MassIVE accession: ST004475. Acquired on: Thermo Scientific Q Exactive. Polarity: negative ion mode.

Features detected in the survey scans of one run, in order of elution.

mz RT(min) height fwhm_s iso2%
459.326 5.70 1.7e5 7 -
150.002 5.70 1.4e5 10 -
305.160 5.70 1.4e5 4 -
259.119 5.70 1.2e5 6 -
215.051 5.70 1.1e5 9 -
123.057 5.70 1.1e5 9 -
421.244 5.70 9.1e4 2 -
95.025 5.70 9.1e4 7 -
419.228 5.70 8.6e4 5 -
317.161 5.70 8.2e4 3 -
88.040 5.70 8.0e4 10 -
204.968 5.70 7.8e4 5 -
519.347 5.70 7.5e4 5 -
277.129 5.70 6.5e4 3 -
136.040 5.70 6.0e4 9 -
297.153 5.70 5.2e4 8 -
215.092 5.70 5.2e4 6 -
331.176 5.70 5.1e4 3 -
213.150 5.70 4.8e4 9 -
299.150 5.70 4.8e4 5 -
203.092 5.70 4.8e4 8 -
151.051 5.70 4.6e4 7 -
319.176 5.70 4.6e4 3 -
291.145 5.70 4.6e4 5 -
233.103 5.70 4.4e4 9 -
477.270 5.70 4.4e4 3 -
303.145 5.70 4.4e4 9 -
206.966 5.70 4.3e4 3 -
238.969 5.70 4.2e4 10 -
479.286 5.70 4.2e4 5 -
417.213 5.70 4.2e4 2 -
403.264 5.70 4.1e4 4 -
357.192 5.70 4.0e4 4 -
387.203 5.70 3.8e4 3 -
461.276 5.70 3.8e4 4 -
231.087 5.70 3.7e4 5 -
245.103 5.70 3.7e4 8 -
289.129 5.70 3.5e4 5 -
259.155 5.70 3.5e4 3 -
315.145 5.70 3.4e4 3 -
142.051 5.70 3.4e4 8 -
90.019 5.70 3.3e4 5 -
183.992 5.70 3.2e4 8 -
83.001 5.70 3.1e4 5 -
193.108 5.70 3.1e4 8 -
126.056 5.71 1.6e5 9 -
174.992 5.71 1.5e5 9 -
148.907 5.71 1.5e5 3 -
82.041 5.71 7.9e4 8 -
84.028 5.71 7.8e4 6 -
137.036 5.71 6.8e4 10 -
181.917 5.71 6.6e4 6 -
71.014 5.71 5.6e4 10 -
122.061 5.71 4.6e4 7 -
253.086 5.71 4.4e4 8 -
144.046 5.71 4.2e4 8 -
166.051 5.71 3.3e4 6 -
164.035 5.71 3.2e4 5 -
94.030 5.72 3.8e4 8 -
168.030 5.72 3.4e4 7 -
179.919 5.73 1.5e5 7 -
281.108 5.73 1.4e5 5 -
109.041 5.73 9.7e4 10 -
119.077 5.73 6.1e4 6 -
173.082 5.73 5.1e4 6 -
82.030 5.73 4.9e4 9 -
152.035 5.73 4.4e4 6 -
238.877 5.73 3.9e4 8 -
110.036 5.73 3.1e4 8 -
171.958 5.74 3.7e5 5 43
283.264 5.74 1.9e5 8 -
215.838 5.74 8.2e4 4 -
112.041 5.74 7.1e4 11 -
278.929 5.74 6.3e4 5 -
121.039 5.74 5.7e4 12 -
376.906 5.74 4.9e4 6 -
183.005 5.74 4.9e4 8 -
166.014 5.74 4.7e4 7 -
236.879 5.74 4.1e4 7 -
181.135 5.74 3.9e4 8 -
206.942 5.74 3.7e4 6 -
127.015 5.74 3.5e4 5 -
248.973 5.74 3.4e4 9 -
245.845 5.74 3.1e4 3 -
114.936 5.75 3.6e5 8 -
148.907 5.75 1.9e5 3 -
243.010 5.75 1.6e5 12 -
182.920 5.75 7.5e4 3 -
156.001 5.75 5.1e4 8 -
130.059 5.75 4.8e4 10 -
158.925 5.75 4.6e4 4 -
213.077 5.75 4.6e4 9 -
160.949 5.75 4.6e4 3 -
158.909 5.75 4.4e4 4 -
161.082 5.75 4.1e4 6 -
110.025 5.75 3.9e4 8 -
203.930 5.75 3.8e4 2 -
161.944 5.75 3.1e4 3 -
187.061 5.75 3.0e4 5 -
155.874 5.76 3.2e5 2 -
162.940 5.76 2.9e5 4 -
94.981 5.76 2.0e5 8 -
145.051 5.76 2.0e5 6 -
116.929 5.76 1.7e5 4 -
117.019 5.76 1.7e5 10 -
182.922 5.76 1.6e5 2 -
218.006 5.76 1.3e5 12 -
164.042 5.76 1.3e5 5 -
136.862 5.76 1.3e5 3 -
157.872 5.76 1.2e5 2 -
159.887 5.76 8.6e4 2 -
224.803 5.76 8.3e4 2 -
137.025 5.76 8.2e4 8 -
177.077 5.76 7.6e4 7 -
138.860 5.76 7.3e4 2 -
184.919 5.76 7.2e4 2 -
135.971 5.76 5.8e4 4 -
195.051 5.76 5.1e4 4 -
157.871 5.76 5.1e4 2 -
116.035 5.76 4.8e4 10 -
145.087 5.76 4.5e4 9 -
158.072 5.76 3.8e4 8 -
175.061 5.76 3.4e4 6 -
165.038 5.77 3.0e5 5 -
101.024 5.77 3.0e5 9 -
158.939 5.77 2.4e5 5 -
156.912 5.77 2.1e5 5 -
116.935 5.77 1.7e5 8 -
119.976 5.77 1.3e5 5 -
112.923 5.77 8.9e4 6 -
159.066 5.77 8.2e4 7 -
93.035 5.77 5.3e4 8 -
103.025 5.77 4.9e4 5 -
159.102 5.77 4.7e4 8 -
376.964 5.77 4.6e4 6 -
159.939 5.77 4.6e4 2 -
297.243 5.77 3.9e4 8 -
157.087 5.78 1.7e5 13 -
278.986 5.78 1.3e5 2 -
311.169 5.78 1.2e5 8 -
158.911 5.78 1.0e5 5 -
418.974 5.78 1.0e5 2 -
379.197 5.78 7.7e4 3 -
74.024 5.78 3.1e4 7 -
299.006 5.79 3.3e5 4 -
459.327 5.79 1.6e5 3 -
265.075 5.79 1.2e5 3 -
363.202 5.79 1.1e5 2 -
328.984 5.79 1.1e5 4 -
142.996 5.79 1.1e5 3 -
316.979 5.79 9.2e4 5 -
163.024 5.79 6.3e4 2 -
120.017 5.79 6.3e4 2 -
307.998 5.80 2.0e5 2 -
390.001 5.81 1.9e5 3 -
203.032 5.82 3.4e5 13 -
731.012 5.82 3.0e5 4 -
226.027 5.82 2.2e5 4 -
635.015 5.82 2.0e5 7 -
740.003 5.82 1.7e5 4 -
780.000 5.82 1.6e5 3 -
374.006 5.82 1.5e5 7 -
157.012 5.82 1.1e5 6 -
615.994 5.82 9.2e4 3 -
292.003 5.82 8.7e4 7 -
469.350 5.83 3.6e5 5 -
537.016 5.83 3.3e5 8 -
141.178 5.83 2.8e5 3 -
645.518 5.83 2.2e5 4 -
701.023 5.83 1.5e5 4 -
551.441 5.84 2.4e5 4 -
198.975 5.84 1.9e5 11 -
141.057 5.84 1.8e5 3 -
155.032 5.84 1.5e5 4 -
472.037 5.85 2.9e5 10 -
633.537 5.85 2.7e5 6 -
280.979 5.85 2.3e5 4 -
686.519 5.85 2.1e5 3 -
362.982 5.85 1.9e5 8 -
632.526 5.85 1.7e5 6 -
141.053 5.85 1.6e5 4 -
388.276 5.85 7.6e4 10 -
575.997 5.85 6.5e4 3 -
732.015 5.85 5.3e4 5 -
85.595 5.85 4.9e4 9 -
550.619 5.85 3.5e5 8 -
118.970 5.85 2.6e5 6 -
691.187 5.85 1.9e5 7 -
563.013 5.85 9.8e4 4 -
577.549 5.85 6.9e4 10 -
139.748 5.85 6.6e4 5 -
897.499 5.86 2.8e5 13 -
210.000 5.87 3.2e5 6 -
973.027 5.87 3.0e5 2 -
636.043 5.87 1.8e5 4 -
714.427 5.87 8.9e4 6 -
387.112 5.87 6.2e4 6 -
390.034 5.88 2.9e5 8 -
554.040 5.88 2.8e5 6 -
633.549 5.88 1.3e5 6 -
